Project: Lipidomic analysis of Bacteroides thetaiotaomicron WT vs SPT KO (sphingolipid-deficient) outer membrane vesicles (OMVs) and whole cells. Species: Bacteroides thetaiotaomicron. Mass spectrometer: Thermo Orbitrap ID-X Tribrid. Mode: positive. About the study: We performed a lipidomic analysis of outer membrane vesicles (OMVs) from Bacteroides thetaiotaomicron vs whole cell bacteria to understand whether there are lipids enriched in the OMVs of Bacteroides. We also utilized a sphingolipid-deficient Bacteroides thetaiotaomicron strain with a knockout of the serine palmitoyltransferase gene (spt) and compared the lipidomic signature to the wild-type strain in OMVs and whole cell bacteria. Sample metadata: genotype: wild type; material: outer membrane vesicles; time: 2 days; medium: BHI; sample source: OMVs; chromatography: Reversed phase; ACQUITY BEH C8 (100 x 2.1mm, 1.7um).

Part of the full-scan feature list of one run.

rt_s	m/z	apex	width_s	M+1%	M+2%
333	266.173	4.3e5	3	13	-
333	424.283	4.2e5	3	26	8
338	363.182	6.0e5	3	17	-
338	295.194	5.9e5	3	17	-
339	497.279	3.3e6	2	31	5
339	519.261	9.4e5	2	28	4
339	475.297	1.0e7	3	30	5
339	533.351	1.6e6	2	32	5
339	949.587	5.5e5	2	65	20
339	492.324	2.9e6	3	30	4
339	419.235	8.5e5	3	27	4
340	564.460	9.0e5	3	32	7
342	408.309	1.6e6	3	24	3
342	228.196	1.2e6	3	12	-
342	793.628	6.6e5	2	46	14
342	250.178	6.2e5	3	12	-
342	362.303	5.0e5	3	18	-
342	266.173	4.1e5	3	14	-
343	284.295	8.3e5	3	18	-
350	566.476	7.7e5	3	33	7
350	601.440	4.3e5	3	62	-
351	579.427	4.2e5	3	66	-
351	349.271	4.3e5	3	21	-
354	310.310	2.1e6	3	22	2
354	332.292	1.2e6	3	20	2
355	381.298	4.2e6	3	23	2
355	575.476	5.9e5	2	33	8
356	523.340	1.1e6	4	31	7
357	578.476	1.5e6	4	36	6
357	556.494	4.9e5	4	37	9
358	679.502	6.1e5	3	39	-
361	368.425	7.6e5	3	24	3
365	693.518	1.1e6	3	51	11
365	413.266	2.2e6	3	26	3
365	391.285	8.8e5	3	27	3
367	336.326	2.6e6	3	23	2
367	358.308	2.3e6	3	22	2
367	319.300	5.4e5	3	22	-
367	578.476	2.6e6	3	36	-
367	556.494	8.2e5	3	33	-
367	558.509	5.5e5	3	35	7
367	580.491	1.7e6	4	35	7
372	659.288	6.6e5	3	36	8
373	654.332	1.2e6	3	35	7
374	592.491	3.1e6	3	36	7
374	570.510	1.1e6	3	36	7
376	695.534	2.4e6	3	39	9
379	707.534	5.1e5	4	44	9
381	391.214	6.1e5	3	17	-
381	323.226	6.1e5	3	19	-
381	570.510	6.5e5	3	-	-
384	594.507	7.4e6	3	37	8
384	572.525	2.5e6	3	34	7
386	312.326	1.0e6	3	23	-
387	549.413	5.7e5	3	37	6
388	606.507	1.9e6	3	38	8
388	584.525	6.3e5	3	41	8
389	709.549	1.2e6	3	42	11
392	546.488	1.1e6	3	37	-
392	527.403	4.8e5	2	36	-
393	338.342	1.8e8	3	25	3
393	675.676	5.7e7	2	48	11
393	360.324	5.4e7	3	24	3
393	697.658	1.4e7	3	45	10
393	321.315	8.5e6	3	25	2
393	303.305	1.9e6	3	22	4
393	422.294	7.9e5	3	21	-
393	780.639	4.9e5	5	-	-
393	282.279	4.3e5	3	22	-
394	376.298	5.8e5	4	-	-
394	436.310	4.3e5	3	37	-
394	268.263	4.2e5	3	-	-
394	778.632	3.1e6	5	52	-
396	622.444	1.9e7	3	36	7
396	644.426	1.1e6	3	37	6
398	608.523	3.3e6	3	39	7
398	586.541	1.4e6	3	39	7
398	535.397	7.6e5	3	34	6
401	293.175	4.3e5	10	19	-
403	441.298	1.7e7	16	29	4
403	859.606	6.3e6	8	55	16
403	854.651	4.9e5	7	54	19
403	419.316	1.5e7	13	29	4
403	457.272	8.0e5	16	26	7
405	621.311	7.1e5	3	33	7
405	638.337	4.8e5	2	36	9
405	643.293	4.5e5	3	36	6
415	455.313	2.7e6	10	29	-
415	433.331	1.7e6	10	29	4
415	873.622	4.2e5	10	56	18
418	563.428	6.3e5	6	34	5
419	770.518	8.7e5	3	41	10
420	549.413	9.4e5	7	34	5
423	577.444	3.7e6	3	36	7
423	572.489	1.6e6	3	34	7
423	537.452	4.8e5	3	37	6
424	822.503	7.8e5	3	58	16
424	817.548	5.0e5	3	56	15
427	340.357	5.3e6	3	23	2
427	362.339	1.6e6	3	23	3
429	503.302	8.8e5	14	-	-
429	608.429	1.1e6	6	33	6
431	505.329	5.8e5	3	29	6
431	579.460	4.3e5	5	36	7
433	489.334	3.1e6	3	34	6
433	449.342	2.5e6	3	34	6
433	388.355	1.2e6	3	28	4
433	670.468	5.3e5	3	42	10
433	447.347	4.2e5	11	32	-
433	366.373	3.2e6	3	24	3
434	469.329	5.3e5	12	-	-
434	439.355	4.3e5	3	32	7
435	801.553	4.0e6	3	52	14
435	806.509	2.6e6	3	50	13
436	822.482	1.2e6	4	52	13
436	784.534	4.3e6	7	41	10
438	563.428	2.0e6	6	35	6
438	558.473	4.2e5	6	33	7
438	523.436	4.2e5	4	34	6
439	591.460	5.9e5	8	38	-
442	553.390	4.7e5	3	32	3
442	491.350	6.8e5	7	30	6
446	622.444	9.6e6	3	37	7
446	651.507	5.3e6	3	37	7
446	644.426	7.3e5	3	34	7
446	673.489	4.5e5	3	37	9
448	493.387	2.2e6	5	31	4
448	605.475	5.0e5	5	40	10
449	798.550	7.9e6	7	45	-
449	820.532	9.2e5	7	45	-
449	837.500	4.3e5	7	-	-
449	551.429	5.8e5	3	-	-
450	509.457	4.3e5	4	32	6
452	836.497	1.0e6	7	-	-
452	800.556	9.1e5	7	-	-
453	613.479	5.6e5	4	38	10
453	553.390	4.6e5	3	34	-
453	531.408	4.3e5	3	31	5
454	550.481	3.5e6	3	35	6
454	528.499	1.5e6	3	34	6
456	577.444	6.8e5	8	36	6
458	481.473	1.3e6	3	33	4
460	526.447	8.9e5	3	31	5
461	619.491	4.1e5	8	41	10
461	565.444	7.9e5	4	33	7
462	608.523	6.0e5	3	38	6
462	665.523	2.0e7	3	40	8
462	687.505	2.3e6	3	37	8
462	873.555	7.7e5	3	52	15
462	703.470	7.2e5	3	41	8
462	749.476	5.0e5	3	40	10
462	709.487	5.0e5	3	36	8
462	771.457	4.9e5	7	48	9
463	658.442	1.3e6	3	34	9
463	636.460	1.2e7	3	37	8
464	467.410	1.4e6	6	31	-
464	507.402	5.1e6	7	31	5
464	502.447	1.0e6	5	32	7
465	812.565	1.1e7	3	45	12
465	834.547	1.2e6	3	50	13
465	850.512	1.2e6	3	44	12
465	991.815	6.3e5	3	60	21
465	918.500	4.2e5	3	43	16
465	800.529	4.6e5	3	41	9
466	523.472	4.7e5	3	37	6
466	1048.909	9.0e5	3	69	25
467	368.389	7.1e5	3	26	3
469	627.495	1.8e6	6	37	8
470	982.805	8.0e5	6	71	24
470	564.496	1.1e7	7	36	6
470	542.514	6.4e6	4	36	6
470	1106.004	1.9e6	3	71	26
471	652.515	8.1e5	3	50	10
475	581.421	7.8e5	3	35	7
475	785.473	7.4e5	7	43	10
475	717.486	1.0e6	7	38	-
475	723.503	6.2e5	7	41	9
475	533.418	6.0e5	5	35	8
475	709.503	4.4e5	2	33	-
476	887.570	4.8e5	4	50	16
476	540.462	1.4e6	6	33	7
477	826.581	3.0e6	3	46	13
477	449.342	6.4e5	3	35	-
478	679.539	2.6e7	7	41	9
478	650.476	1.4e7	4	39	8
478	701.521	3.2e6	3	38	8
478	672.458	1.3e6	4	36	8
478	698.512	4.8e5	3	76	-
478	509.457	4.2e5	4	29	-
479	481.425	5.3e6	6	34	-
479	763.491	6.2e5	7	-	-
479	1134.035	2.0e6	2	78	29
480	1076.941	4.2e6	5	73	26
481	1019.846	5.8e6	3	63	22
481	516.462	5.1e6	3	32	6
481	285.242	1.5e6	3	18	-
481	271.227	1.3e6	3	18	-
481	537.392	6.4e5	4	35	6
481	499.436	6.4e5	3	32	5
481	521.418	1.2e7	5	34	6
481	939.726	8.6e5	4	65	19
481	641.510	5.0e6	3	40	8
481	658.537	4.8e5	3	37	8
482	663.492	7.7e5	3	43	9
482	679.457	4.8e5	3	40	10
485	611.500	4.1e5	3	35	9
486	578.512	1.4e7	7	40	7
486	556.530	1.0e7	6	37	7
486	996.821	8.4e5	6	73	26
487	1134.035	2.9e6	3	77	30
490	547.433	2.5e6	4	32	6
490	712.528	4.5e5	2	90	-
491	693.554	2.4e7	3	41	9
491	509.504	1.5e7	3	34	5
491	715.536	3.0e6	3	37	8
491	731.501	1.2e6	3	35	7
491	567.557	8.6e5	3	32	5
491	542.478	7.9e5	3	38	6
491	799.489	7.6e5	3	41	12
491	777.507	6.9e5	3	39	11
491	532.489	6.5e5	4	18	-
491	737.518	6.4e5	3	44	8
491	901.586	8.0e5	4	56	17
492	554.478	2.7e6	4	32	7
493	664.491	1.8e7	3	39	8
493	686.474	1.3e6	3	42	8
493	702.438	5.9e5	3	32	8
493	770.426	4.7e5	3	40	9
493	748.444	4.1e5	3	32	-
493	708.455	4.1e5	3	32	8
494	655.526	1.2e6	3	37	8
494	495.441	5.6e6	6	34	6
496	581.454	4.2e5	3	41	6
497	535.433	1.3e7	8	34	6
497	953.742	7.2e5	8	64	25
497	551.407	5.7e5	8	32	6
497	530.478	6.3e6	3	35	6
497	1047.878	3.8e6	3	67	26
497	299.258	1.6e6	3	19	-
497	271.227	1.2e6	3	16	-
497	513.451	6.0e5	3	38	7
498	1104.972	4.1e6	3	73	27
498	570.546	1.2e7	3	39	7
498	1162.066	1.6e6	2	79	32
498	1010.837	6.0e5	3	73	22
499	592.528	1.2e7	4	39	8
499	536.165	2.0e6	3	39	25
501	497.397	4.1e5	4	41	6
502	707.570	4.7e6	3	42	9
502	729.552	4.5e5	3	40	9
504	568.494	2.8e6	3	38	8
506	523.520	2.4e6	4	34	6
506	561.449	8.8e5	8	32	6
507	550.629	1.2e6	3	39	8
507	690.507	6.2e5	3	46	10
508	678.507	1.1e7	3	40	9
508	700.489	8.8e5	3	37	9
510	606.543	5.4e6	3	39	8
510	584.562	3.5e6	3	40	9
510	1133.004	1.2e6	3	80	31
510	967.758	6.5e5	3	68	22
511	1075.909	2.5e6	4	69	28
511	565.423	6.1e5	5	35	5
512	299.258	1.5e6	3	19	-
512	285.242	1.3e6	3	16	-
513	549.449	1.9e7	5	35	6
513	509.456	1.2e7	5	34	6
513	451.357	2.3e7	3	42	5
513	544.494	1.7e7	3	37	6
513	313.274	3.5e6	3	19	2
513	271.227	2.3e6	3	17	1
513	527.467	1.5e6	3	33	6
514	473.339	5.6e6	6	33	5
514	923.689	9.3e5	6	64	24
515	515.413	1.7e6	3	29	4
515	532.440	1.3e6	3	30	6
515	537.395	6.1e5	5	37	7
519	535.472	4.8e5	5	40	6
519	442.301	8.2e5	26	-	-
520	575.341	5.0e5	7	-	-
521	575.465	3.2e6	4	39	7
521	570.509	1.3e6	3	42	-
521	559.517	3.6e7	3	37	7
521	595.589	5.1e6	3	40	8
521	537.535	1.6e8	3	38	7
521	1074.063	1.0e7	2	79	28
521	1096.045	4.4e6	2	71	29
521	282.280	7.7e5	3	23	-
521	977.825	7.1e5	3	49	21
521	575.491	6.9e5	3	43	-
523	1099.993	8.3e5	4	71	27
525	523.472	4.5e6	7	38	7
526	327.289	6.7e5	3	22	-
526	609.486	5.6e5	3	38	11
526	271.227	4.1e5	3	16	-
527	563.465	1.7e7	7	36	7
527	558.510	7.6e6	5	-	-
527	1103.940	3.7e6	4	72	28
527	299.258	1.9e6	4	19	1
527	981.773	8.3e5	6	63	24
527	579.439	6.8e5	6	35	6
527	541.483	5.6e5	5	45	9
528	754.620	7.6e5	3	47	12
532	563.551	1.0e6	9	34	8
532	517.438	4.3e5	3	33	6
534	663.517	1.7e6	3	40	9
535	780.635	9.8e5	3	52	13
536	551.551	8.1e6	3	38	7
536	574.536	8.1e5	3	17	3
539	589.480	1.1e6	6	35	8
539	584.525	4.6e5	3	-	-
539	537.488	5.3e6	5	38	7
541	995.789	9.8e5	5	67	22
541	577.480	2.0e7	5	37	7
541	572.525	1.2e7	3	39	7
541	1131.972	5.6e6	3	73	28
541	313.274	1.8e6	3	21	2
541	299.258	1.6e6	3	19	2
541	593.454	7.9e5	5	35	5
541	555.499	7.8e5	3	34	6
542	610.184	4.1e6	3	55	34
547	615.496	8.7e5	4	39	8
549	603.496	4.6e5	5	38	-
550	1005.857	1.1e6	3	66	18
550	603.523	8.8e5	3	47	-
550	566.543	7.8e5	2	-	-
550	282.280	5.4e5	3	24	-
550	565.566	3.2e8	3	42	8
550	587.548	5.2e7	3	38	8
550	1130.126	3.3e7	2	77	31
550	1152.108	1.5e7	2	79	30
550	623.620	7.6e6	3	41	10
550	310.311	9.2e5	2	28	-
550	551.504	3.3e6	5	37	7
550	1156.055	1.8e6	4	73	34
552	1118.019	8.8e5	3	79	32
553	548.504	3.0e7	3	38	8
553	591.496	1.1e7	5	40	7
553	553.459	1.0e7	4	40	7
553	586.541	7.6e6	3	-	-
553	475.415	6.3e6	3	32	6
553	419.352	2.8e6	3	27	3
553	1121.966	2.0e6	3	85	33
553	1160.003	1.1e6	3	76	30
553	327.289	1.1e6	3	20	-
553	531.477	1.0e6	3	41	8
553	299.258	8.5e5	3	19	-
553	569.514	4.6e5	3	29	11
553	569.433	9.4e5	5	40	-
556	663.454	1.9e7	3	47	11
556	680.481	4.2e6	3	46	10
556	1253.943	6.5e5	3	87	44
556	685.436	4.7e6	3	46	11
556	721.507	9.1e5	3	44	11
560	591.582	9.3e5	9	40	10
560	691.549	2.4e6	4	42	10
560	686.593	4.3e5	4	41	12
561	617.388	8.7e5	17	46	-
563	579.582	6.7e6	3	41	8
563	601.564	2.0e6	4	39	9
565	617.512	1.5e6	4	39	8
565	612.556	5.9e5	3	48	-
566	565.519	9.2e5	5	37	8
568	605.512	5.3e6	5	39	8
568	600.556	2.1e6	4	-	-
572	643.527	6.2e5	4	43	12
576	615.580	3.7e7	3	41	8
576	631.554	7.2e5	3	41	-
576	593.598	1.6e8	3	43	9
576	1186.189	1.2e7	2	83	38
576	1208.170	5.3e6	2	82	35
576	651.651	3.9e6	3	43	10
576	1033.888	6.3e5	3	72	31
576	310.311	5.0e5	3	29	-
576	594.573	4.3e5	3	-	-
577	684.203	3.5e6	3	60	40
578	619.527	1.4e6	6	41	9
578	614.572	5.7e5	5	-	-
579	679.431	2.2e6	3	47	9
579	701.413	1.9e6	3	46	9
583	719.580	1.0e6	4	43	11
588	607.614	8.4e5	3	41	9
590	645.543	8.9e5	3	39	12
596	963.874	1.2e6	3	175	-
600	621.630	3.6e6	3	45	9
600	643.611	1.1e6	3	42	10
603	647.459	5.6e6	4	46	10
603	669.441	1.0e6	3	38	10
603	685.415	4.2e5	4	46	9
611	758.222	2.3e6	3	71	48
614	671.480	7.7e6	3	51	13
614	666.525	4.0e6	3	51	13
614	649.498	1.3e6	3	57	16
614	687.454	6.4e5	3	49	10
621	718.669	5.1e5	3	52	13
637	555.511	8.1e5	3	37	8
637	550.556	4.2e5	3	36	10
637	533.529	4.2e5	3	35	7
641	832.241	1.7e6	3	76	62
658	330.337	5.9e5	46	-	-
